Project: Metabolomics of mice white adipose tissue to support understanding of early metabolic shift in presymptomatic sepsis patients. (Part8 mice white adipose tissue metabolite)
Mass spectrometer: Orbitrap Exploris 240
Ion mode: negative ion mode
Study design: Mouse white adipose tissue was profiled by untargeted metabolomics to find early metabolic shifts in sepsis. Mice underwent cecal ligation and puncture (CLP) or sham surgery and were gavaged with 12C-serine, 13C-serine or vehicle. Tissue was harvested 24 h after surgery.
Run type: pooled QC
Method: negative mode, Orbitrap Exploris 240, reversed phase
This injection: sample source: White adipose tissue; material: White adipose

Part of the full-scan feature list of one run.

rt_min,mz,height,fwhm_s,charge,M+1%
14.67,319.890,3.8e4,22,-,-
14.67,557.871,3.5e4,16,-,-
14.68,191.946,4.8e4,5,-,-
14.68,541.824,3.5e4,28,-,-
14.68,790.695,3.4e4,6,-,-
14.69,134.875,3.1e4,4,-,-
14.70,238.859,3.2e4,7,-,-
14.72,102.934,7.6e4,12,-,-
14.72,778.712,3.5e4,9,-,-
14.72,260.902,3.3e4,22,-,-
14.73,308.863,3.5e4,5,-,-
14.73,246.908,3.3e4,10,-,-
14.73,561.865,3.1e4,7,-,-
14.74,270.971,5.3e4,26,-,-
14.74,141.936,3.8e4,19,-,-
14.74,147.939,3.7e4,27,-,-
14.74,330.827,3.4e4,11,-,-
14.76,464.803,3.7e4,9,-,-
14.76,209.918,3.4e4,7,-,-
14.77,199.851,4.5e4,11,-,-
14.77,162.934,3.5e4,10,-,-
14.77,131.944,3.4e4,17,-,-
14.77,142.929,3.4e4,9,-,-
14.78,544.819,3.2e4,5,-,-
14.79,641.777,3.7e4,8,-,-
14.81,669.749,3.4e4,11,-,-
14.81,553.876,3.3e4,9,-,-
14.81,426.103,3.1e4,11,-,-
14.82,330.899,3.3e4,10,-,-
14.82,292.883,3.3e4,11,-,-
14.83,134.875,3.2e4,4,-,-
14.84,579.810,3.3e4,6,-,-
14.85,262.858,3.6e4,5,-,-
14.85,507.876,3.5e4,22,-,-
14.85,141.936,3.4e4,6,-,-
14.87,166.920,3.1e4,6,-,-
14.89,102.933,7.2e4,7,-,-
14.89,598.854,3.7e4,11,-,-
14.89,617.768,3.3e4,3,-,-
14.89,318.799,3.2e4,3,-,-
14.90,191.843,4.4e4,14,-,-
14.90,214.880,3.6e4,9,-,-
14.93,235.827,4.7e4,11,-,-
14.95,588.820,3.2e4,6,-,-
